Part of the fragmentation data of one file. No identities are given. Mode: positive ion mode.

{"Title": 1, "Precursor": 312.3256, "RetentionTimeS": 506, "mz_values": [312.3258,312.3600], "intensity_values": [1000,48]}

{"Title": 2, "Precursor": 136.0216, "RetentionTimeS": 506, "mz_values": [136.0217,109.0107], "intensity_values": [1000,24]}

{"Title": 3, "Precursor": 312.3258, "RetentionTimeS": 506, "mz_values": [312.3258], "intensity_values": [1000]}

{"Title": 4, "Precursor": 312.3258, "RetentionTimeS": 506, "mz_values": [312.3259,116.1069], "intensity_values": [1000,10]}

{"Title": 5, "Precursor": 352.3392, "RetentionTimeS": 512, "mz_values": [329.3232,352.3389,93.0367,91.0574,75.0261,77.0417,73.0468,59.0314,105.0730,61.0106,97.1012,145.1044,119.0887,79.0210,83.0855,111.1168,71.0856,116.0526], "intensity_values": [1000,787,396,302,271,213,177,166,132,106,69,69,62,49,47,46,45,44]}

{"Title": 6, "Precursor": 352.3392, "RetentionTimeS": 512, "mz_values": [329.3232,352.3391,93.0367,91.0574,75.0261,77.0417,73.0468,59.0314,105.0730,61.0106,97.1012], "intensity_values": [1000,780,387,289,253,199,170,153,126,109,66]}

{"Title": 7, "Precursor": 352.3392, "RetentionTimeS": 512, "mz_values": [329.3233,352.3394,93.0367,91.0574,75.0261,77.0417,59.0314,73.0468,105.0730,61.0106], "intensity_values": [1000,757,379,287,259,188,158,152,109,98]}

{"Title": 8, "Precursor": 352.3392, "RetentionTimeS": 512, "mz_values": [329.3235,352.3395,93.0368,91.0574,75.0262,77.0418,59.0314,73.0469,105.0731], "intensity_values": [1000,793,398,302,245,201,149,140,133]}

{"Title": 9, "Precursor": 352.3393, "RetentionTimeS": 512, "mz_values": [329.3234,352.3394,93.0367,91.0574,75.0261,77.0418,73.0469,59.0314,105.0731,61.0106,97.1012,145.1045,119.0887,79.0210], "intensity_values": [1000,766,395,296,269,198,172,150,121,104,65,64,60,45]}

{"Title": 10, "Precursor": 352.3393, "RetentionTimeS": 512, "mz_values": [329.3232,352.3391,93.0367,91.0574,75.0261,77.0417,59.0314,73.0468,105.0730,61.0106,97.1012,119.0888,145.1043], "intensity_values": [1000,800,426,304,258,213,171,170,131,115,69,59,55]}

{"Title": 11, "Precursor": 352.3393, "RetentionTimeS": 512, "mz_values": [329.3233,352.3393,93.0367,91.0574,75.0261,77.0417,59.0314,73.0468,105.0731,61.0106], "intensity_values": [1000,789,419,310,261,198,174,171,126,108]}

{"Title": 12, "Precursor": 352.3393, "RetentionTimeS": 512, "mz_values": [329.3234,352.3394,93.0367,91.0574,75.0261,77.0418,73.0468,59.0314,105.0731,61.0106], "intensity_values": [1000,834,391,284,252,203,168,157,138,111]}

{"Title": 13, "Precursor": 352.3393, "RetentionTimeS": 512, "mz_values": [329.3235,352.3395,93.0367,91.0574,75.0261,77.0418,59.0314,73.0469,105.0731,61.0106], "intensity_values": [1000,765,391,279,250,206,166,160,129,105]}

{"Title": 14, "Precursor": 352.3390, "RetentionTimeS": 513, "mz_values": [352.3391], "intensity_values": [1000]}

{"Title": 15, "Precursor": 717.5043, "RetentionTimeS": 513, "mz_values": [717.5038], "intensity_values": [1000]}

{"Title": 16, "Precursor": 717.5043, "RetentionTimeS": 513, "mz_values": [717.5052,463.2820,576.5067,355.2242,385.2712,325.2140], "intensity_values": [1000,427,270,245,137,83]}

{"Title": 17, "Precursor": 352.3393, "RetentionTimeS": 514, "mz_values": [329.3232,352.3386,93.0367,91.0574,75.0261,77.0417,73.0468,59.0314,105.0730,61.0106,97.1012,119.0887,145.1044,270.2790,83.0855,71.0855,133.1044], "intensity_values": [1000,748,425,308,286,202,190,174,127,111,74,65,65,50,49,48,47]}

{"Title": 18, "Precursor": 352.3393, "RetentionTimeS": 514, "mz_values": [329.3235,352.3396,93.0368,91.0575,75.0262,77.0418,73.0469,59.0314,105.0731,61.0106], "intensity_values": [1000,775,413,311,284,195,179,162,141,117]}

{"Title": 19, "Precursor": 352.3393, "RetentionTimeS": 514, "mz_values": [329.3235,352.3395,93.0368,91.0575,75.0262,77.0418,73.0469,59.0314,105.0732], "intensity_values": [1000,755,369,292,249,191,156,146,112]}

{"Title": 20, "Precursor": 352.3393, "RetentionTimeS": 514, "mz_values": [329.3236,352.3395,93.0368,91.0575,75.0262,77.0418,59.0314,73.0469,105.0731], "intensity_values": [1000,752,434,304,270,205,170,169,131]}

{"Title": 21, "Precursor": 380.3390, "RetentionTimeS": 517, "mz_values": [380.3393,69.0699], "intensity_values": [1000,516]}

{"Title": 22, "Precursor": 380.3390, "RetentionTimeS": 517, "mz_values": [380.3387,69.0699], "intensity_values": [1000,497]}

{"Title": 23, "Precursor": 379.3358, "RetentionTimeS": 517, "mz_values": [379.3358], "intensity_values": [1000]}

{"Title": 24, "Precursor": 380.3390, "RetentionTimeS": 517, "mz_values": [380.3390,69.0700], "intensity_values": [1000,576]}

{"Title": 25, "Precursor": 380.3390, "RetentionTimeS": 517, "mz_values": [380.3396,69.0700], "intensity_values": [1000,458]}

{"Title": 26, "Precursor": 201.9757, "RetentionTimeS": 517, "mz_values": [178.9598,114.9563,132.9669], "intensity_values": [1000,792,496]}

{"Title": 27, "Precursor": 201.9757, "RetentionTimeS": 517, "mz_values": [178.9598,114.9563,132.9669], "intensity_values": [1000,810,547]}

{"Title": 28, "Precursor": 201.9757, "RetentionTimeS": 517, "mz_values": [178.9598,114.9563,132.9669], "intensity_values": [1000,954,586]}

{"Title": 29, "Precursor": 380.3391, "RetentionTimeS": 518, "mz_values": [380.3392,69.0700], "intensity_values": [1000,412]}

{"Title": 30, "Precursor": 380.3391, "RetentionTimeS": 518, "mz_values": [380.3391,69.0700], "intensity_values": [1000,541]}

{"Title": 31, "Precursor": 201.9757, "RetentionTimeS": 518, "mz_values": [201.9757], "intensity_values": [1000]}

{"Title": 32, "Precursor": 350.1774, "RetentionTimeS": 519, "mz_values": [327.1617,309.1511,307.1353,350.1779], "intensity_values": [1000,834,246,203]}

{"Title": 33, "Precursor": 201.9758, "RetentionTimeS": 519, "mz_values": [178.9600,114.9564,132.9670], "intensity_values": [1000,809,513]}

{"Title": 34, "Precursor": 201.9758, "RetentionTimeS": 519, "mz_values": [178.9599,114.9563,132.9669], "intensity_values": [1000,758,510]}

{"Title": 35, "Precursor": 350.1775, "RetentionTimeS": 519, "mz_values": [327.1617,309.1511,307.1354], "intensity_values": [1000,774,204]}

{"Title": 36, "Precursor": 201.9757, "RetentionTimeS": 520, "mz_values": [178.9598,114.9562,132.9668], "intensity_values": [1000,763,507]}

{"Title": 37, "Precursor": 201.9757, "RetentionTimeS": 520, "mz_values": [178.9599,114.9563,132.9669], "intensity_values": [1000,801,500]}

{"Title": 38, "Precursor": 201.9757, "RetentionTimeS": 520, "mz_values": [178.9599,114.9563,132.9669], "intensity_values": [1000,747,500]}

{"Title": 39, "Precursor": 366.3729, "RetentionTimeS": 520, "mz_values": [366.3731,284.2949], "intensity_values": [1000,375]}

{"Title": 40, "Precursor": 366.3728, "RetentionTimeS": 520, "mz_values": [366.3728,340.3572,341.3606], "intensity_values": [1000,326,83]}

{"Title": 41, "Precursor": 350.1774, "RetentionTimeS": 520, "mz_values": [199.9753,201.9757,350.1774,203.9712], "intensity_values": [1000,738,416,245]}

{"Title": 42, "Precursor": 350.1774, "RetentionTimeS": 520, "mz_values": [327.1617,309.1510], "intensity_values": [1000,725]}

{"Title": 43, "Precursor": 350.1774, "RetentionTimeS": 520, "mz_values": [327.1616,309.1510,307.1356], "intensity_values": [1000,728,212]}

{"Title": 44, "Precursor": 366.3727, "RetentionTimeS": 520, "mz_values": [366.3730,284.2949], "intensity_values": [1000,413]}

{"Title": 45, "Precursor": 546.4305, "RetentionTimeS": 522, "mz_values": [546.4305,150.0550], "intensity_values": [1000,824]}

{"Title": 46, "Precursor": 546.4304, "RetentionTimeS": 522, "mz_values": [546.4305,150.0550], "intensity_values": [1000,846]}

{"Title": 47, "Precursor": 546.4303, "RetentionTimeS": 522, "mz_values": [546.4306,150.0550], "intensity_values": [1000,817]}

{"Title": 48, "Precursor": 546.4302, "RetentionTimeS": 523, "mz_values": [546.4304,150.0550], "intensity_values": [1000,717]}

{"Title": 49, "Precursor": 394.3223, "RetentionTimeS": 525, "mz_values": [394.3225], "intensity_values": [1000]}

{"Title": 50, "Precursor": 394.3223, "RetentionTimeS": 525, "mz_values": [251.1794,376.3121,394.3210,249.1638,209.1325], "intensity_values": [1000,880,479,185,145]}

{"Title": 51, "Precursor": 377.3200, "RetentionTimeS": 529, "mz_values": [377.3200,69.0700], "intensity_values": [1000,329]}

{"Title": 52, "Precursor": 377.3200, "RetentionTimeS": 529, "mz_values": [377.3200], "intensity_values": [1000]}

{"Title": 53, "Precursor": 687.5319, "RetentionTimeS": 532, "mz_values": [687.5325,433.3072], "intensity_values": [1000,42]}

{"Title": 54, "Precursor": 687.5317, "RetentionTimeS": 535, "mz_values": [687.5322,433.3072], "intensity_values": [1000,48]}

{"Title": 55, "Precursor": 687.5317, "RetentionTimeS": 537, "mz_values": [687.5325,433.3075], "intensity_values": [1000,48]}

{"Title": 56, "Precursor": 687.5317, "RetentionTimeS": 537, "mz_values": [687.5329,433.3073], "intensity_values": [1000,40]}

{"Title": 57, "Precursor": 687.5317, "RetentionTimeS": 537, "mz_values": [687.5329,433.3074], "intensity_values": [1000,41]}

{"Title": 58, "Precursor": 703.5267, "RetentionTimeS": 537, "mz_values": [703.5276,449.3025], "intensity_values": [1000,54]}

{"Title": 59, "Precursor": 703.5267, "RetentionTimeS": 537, "mz_values": [703.5266,449.3018], "intensity_values": [1000,73]}

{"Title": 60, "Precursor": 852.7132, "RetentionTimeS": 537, "mz_values": [852.7146,598.4903], "intensity_values": [1000,11]}

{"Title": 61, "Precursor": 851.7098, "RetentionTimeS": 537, "mz_values": [851.7103,597.4857], "intensity_values": [1000,15]}

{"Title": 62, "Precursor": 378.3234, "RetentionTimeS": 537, "mz_values": [378.3240,69.0700], "intensity_values": [1000,157]}

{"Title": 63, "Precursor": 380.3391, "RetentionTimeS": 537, "mz_values": [380.3388,69.0700], "intensity_values": [1000,484]}

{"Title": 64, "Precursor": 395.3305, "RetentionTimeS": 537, "mz_values": [395.3285,69.0700], "intensity_values": [1000,569]}

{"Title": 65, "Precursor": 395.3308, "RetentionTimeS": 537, "mz_values": [395.3286,69.0700,377.3197,83.0856,125.1326,311.2370], "intensity_values": [1000,571,197,184,172,132]}

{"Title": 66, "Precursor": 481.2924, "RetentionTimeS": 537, "mz_values": [481.2927,355.2244], "intensity_values": [1000,305]}

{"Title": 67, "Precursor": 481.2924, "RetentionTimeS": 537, "mz_values": [481.2924,355.2242], "intensity_values": [1000,270]}

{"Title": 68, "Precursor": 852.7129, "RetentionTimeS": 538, "mz_values": [852.7142,598.4890], "intensity_values": [1000,12]}

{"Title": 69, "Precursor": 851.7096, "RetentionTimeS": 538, "mz_values": [851.7101,597.4861], "intensity_values": [1000,14]}

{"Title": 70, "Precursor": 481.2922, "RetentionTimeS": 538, "mz_values": [481.2923,355.2241], "intensity_values": [1000,298]}

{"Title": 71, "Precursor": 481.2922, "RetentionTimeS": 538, "mz_values": [481.2924,355.2243], "intensity_values": [1000,297]}

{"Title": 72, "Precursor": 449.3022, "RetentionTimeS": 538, "mz_values": [449.3022], "intensity_values": [1000]}

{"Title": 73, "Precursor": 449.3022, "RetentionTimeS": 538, "mz_values": [449.3018,449.3612], "intensity_values": [1000,113]}

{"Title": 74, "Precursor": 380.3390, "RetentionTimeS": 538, "mz_values": [380.3389,69.0699], "intensity_values": [1000,546]}
